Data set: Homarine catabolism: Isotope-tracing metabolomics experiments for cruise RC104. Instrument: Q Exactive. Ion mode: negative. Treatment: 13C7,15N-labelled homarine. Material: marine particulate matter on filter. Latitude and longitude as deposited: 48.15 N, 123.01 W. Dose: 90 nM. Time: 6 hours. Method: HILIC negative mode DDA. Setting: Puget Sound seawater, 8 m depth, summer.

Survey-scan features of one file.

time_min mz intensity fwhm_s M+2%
21.21 199.1695 2.0e4 39 -
21.21 121.0588 1.4e4 10 -
21.23 212.0258 1.7e4 45 -
21.23 118.0034 1.4e4 14 -
21.23 239.9490 1.2e4 14 -
21.25 212.0176 4.4e4 19 -
21.25 154.9587 1.4e4 58 -
21.27 61.0008 1.1e5 13 -
21.27 262.9011 1.8e4 22 -
21.27 143.0352 1.5e4 10 -
21.29 72.9918 2.0e4 6 -
21.32 94.0397 2.1e4 29 -
21.32 192.9755 1.2e4 15 -
21.32 116.0190 1.2e4 10 -
21.33 274.9089 2.2e4 46 -
21.33 61.0255 1.9e4 100 -
21.33 236.9142 1.5e4 10 -
21.33 166.9564 1.3e4 19 -
21.36 61.1150 1.1e5 6 -
21.36 262.9121 1.8e4 15 -
21.36 212.9273 1.5e4 13 -
21.36 187.9299 1.5e4 18 -
21.36 211.0619 1.3e4 9 -
21.38 272.9240 6.2e4 147 -
21.38 241.8946 1.7e4 15 -
21.38 356.8938 1.6e4 16 -
21.38 261.9128 1.4e4 22 -
21.40 61.0364 2.0e4 9 -
21.40 93.0274 1.2e4 13 -
21.42 157.0105 1.8e4 16 -
21.42 129.0545 1.7e4 47 -
21.45 61.0150 1.8e4 28 -
21.45 235.1208 1.6e4 61 -
21.45 61.0029 1.4e4 28 -
21.47 61.1149 8.4e4 15 -
21.47 121.0282 2.7e4 6 -
21.49 134.9718 1.2e4 34 -
21.51 282.8976 1.6e4 33 -
21.53 156.9073 3.0e4 29 -
21.53 122.0710 2.2e4 34 -
21.53 61.0134 2.1e4 24 -
21.53 246.0994 1.3e4 10 -
21.53 98.9477 1.3e4 12 -
21.53 199.9376 1.3e4 22 -
21.53 152.0818 1.3e4 22 -
21.53 155.9992 1.3e4 23 -
21.54 122.9663 2.2e4 22 -
21.54 131.0432 1.7e4 39 -
21.54 192.0771 1.6e4 7 -
21.54 169.0509 1.4e4 10 -
21.54 135.0381 1.3e4 18 -
21.54 121.0588 1.3e4 15 -
21.54 164.0567 1.3e4 21 -
21.54 85.0030 1.3e4 24 -
21.54 230.0678 1.2e4 10 -
21.54 225.0886 1.2e4 15 -
21.57 94.0033 4.4e4 8 -
21.57 167.0564 1.6e4 19 -
21.57 219.0882 1.4e4 16 -
21.57 143.0702 1.4e4 69 -
21.57 216.0752 1.2e4 8 -
21.59 106.0478 1.4e4 36 -
21.62 107.0367 2.6e4 29 -
21.62 114.9850 2.1e4 21 -
21.62 192.9627 2.0e4 16 -
21.62 157.0106 1.6e4 12 -
21.66 273.9248 1.7e4 48 -
21.66 316.9009 1.4e4 12 -
21.66 116.0190 1.3e4 11 -
21.69 256.2359 1.3e4 19 -
21.69 111.0380 1.3e4 29 -
21.71 286.8881 1.3e4 16 -
21.73 214.9330 4.2e4 119 -
21.73 236.9141 1.4e4 16 -
21.73 239.9490 1.4e4 10 -
21.75 61.0168 5.6e4 5 -
21.75 338.8956 1.8e4 121 -
21.75 240.9458 1.6e4 39 -
21.77 212.1323 3.0e4 10 -
21.77 157.0107 1.7e4 20 -
21.77 139.0613 1.3e4 55 -
21.77 93.0000 1.3e4 30 -
21.79 146.0461 2.2e4 16 -
21.79 112.9979 1.7e4 23 -
21.79 112.0027 1.6e4 10 -
21.79 193.9722 1.3e4 13 -
21.79 211.0664 1.3e4 9 -
21.79 107.0601 1.2e4 25 -
21.81 61.0008 1.1e5 7 -
21.81 134.9845 1.6e4 19 -
21.81 211.9170 1.4e4 18 -
21.83 298.9030 1.7e4 47 -
21.83 199.1695 1.3e4 21 -
21.86 156.9384 2.3e4 47 -
21.86 61.0031 1.7e4 46 -
21.86 98.9477 1.6e4 9 -
21.86 61.0031 1.3e4 29 -
21.88 133.0314 2.8e4 11 -
21.88 212.1229 1.7e4 49 -
21.88 261.9128 1.2e4 32 -
21.88 162.9590 1.2e4 21 -
21.90 136.9389 1.4e4 13 -
21.90 102.0183 1.2e4 50 -
21.93 90.0084 1.0e5 33 -
21.93 356.8938 1.9e4 25 -
21.93 124.0392 1.5e4 13 -
21.93 61.0075 1.4e4 10 -
21.93 61.0202 1.4e4 7 -
21.95 61.1149 7.9e4 12 -
21.95 61.0168 4.5e4 13 -
21.95 146.0964 2.2e4 10 -
21.95 275.9076 1.3e4 19 -
21.95 206.1622 1.3e4 28 -
21.96 174.9646 2.1e4 157 -
21.96 61.0256 2.0e4 36 -
21.96 256.9108 1.9e4 24 -
21.96 132.0297 1.3e4 23 -
21.98 61.1153 2.0e4 18 -
21.98 121.0031 1.6e4 29 -
21.98 144.0192 1.3e4 23 -
21.98 134.9717 1.3e4 41 -
22.03 121.0282 2.9e4 24 -
22.05 322.9181 1.9e4 97 -
22.05 262.9013 1.6e4 13 -
22.07 221.0673 1.5e4 11 -
22.07 163.0503 1.4e4 27 -
22.10 212.0175 3.2e4 31 -
22.10 185.0460 1.9e4 63 -
22.10 241.0839 1.7e4 8 -
22.10 229.0838 1.7e4 32 -
22.10 172.0700 1.7e4 6 -
22.10 155.0352 1.6e4 13 -
22.10 167.0451 1.5e4 6 -
22.12 157.0105 1.6e4 6 -
22.12 199.1695 1.4e4 9 -
22.14 61.1149 9.6e4 13 -
22.14 211.2791 4.4e4 22 -
22.14 212.8740 4.1e4 23 -
22.14 153.0658 1.5e4 59 -
22.14 178.0724 1.3e4 19 -
22.14 96.0315 1.3e4 7 -
22.14 211.0730 1.3e4 13 -
22.14 271.9005 1.3e4 10 -
22.15 61.0033 1.3e4 7 -
22.17 274.9216 2.6e4 21 -
22.17 212.0254 2.1e4 89 -
22.17 136.0140 1.8e4 35 -
22.17 230.1041 1.7e4 23 -
22.17 282.8976 1.7e4 10 -
22.17 242.9218 1.6e4 22 -
22.20 174.9734 3.6e4 238 -
22.20 200.9530 1.4e4 15 -
22.20 166.9564 1.3e4 54 -
22.20 275.8908 1.2e4 9 -
22.22 61.0165 2.5e4 9 -
22.22 215.0820 2.0e4 13 -
22.22 220.0834 1.7e4 34 -
22.22 181.9580 1.7e4 31 -
22.22 256.2360 1.5e4 37 -
22.22 273.9248 1.4e4 14 -
22.24 241.9228 2.2e4 93 -
22.24 255.0996 1.9e4 26 -
22.24 189.0409 1.8e4 27 -
22.24 109.0030 1.6e4 22 -
22.24 157.0101 1.5e4 18 -
22.24 107.0601 1.4e4 27 -
22.26 61.0161 3.8e4 9 -
22.26 248.9649 1.3e4 16 -
22.29 153.9832 1.3e4 19 -
22.33 212.0176 3.1e4 17 -
22.33 61.0167 2.8e4 10 -
22.33 154.9587 1.6e4 47 -
22.33 199.9563 1.4e4 10 -
22.33 270.0654 1.3e4 24 -
22.35 212.1322 3.1e4 34 -
22.35 232.9237 2.7e4 66 -
22.35 121.0588 1.8e4 27 -
22.35 155.0352 1.8e4 20 -
22.35 116.0191 1.4e4 10 -
22.37 109.0758 2.7e4 20 -
22.37 180.0405 2.0e4 23 -
22.37 149.0709 1.4e4 6 -
22.37 295.8871 1.4e4 33 -
22.37 121.0031 1.3e4 14 -
22.37 71.0125 1.2e4 9 -
22.41 107.0367 3.5e4 41 -
22.41 262.9012 1.7e4 14 -
22.41 123.0663 1.5e4 24 -
22.41 146.0461 1.4e4 19 -
22.41 103.0288 1.2e4 24 -
22.43 188.0932 1.9e4 35 -
22.43 274.9090 1.8e4 21 -
22.43 226.0727 1.8e4 13 -
22.43 112.0027 1.6e4 35 -
22.43 244.0835 1.6e4 14 -
22.43 110.0711 1.3e4 12 -
22.43 211.7863 1.3e4 8 -
22.43 172.0700 1.3e4 12 -
22.46 61.1148 5.0e4 9 -
22.46 137.0708 1.7e4 12 -
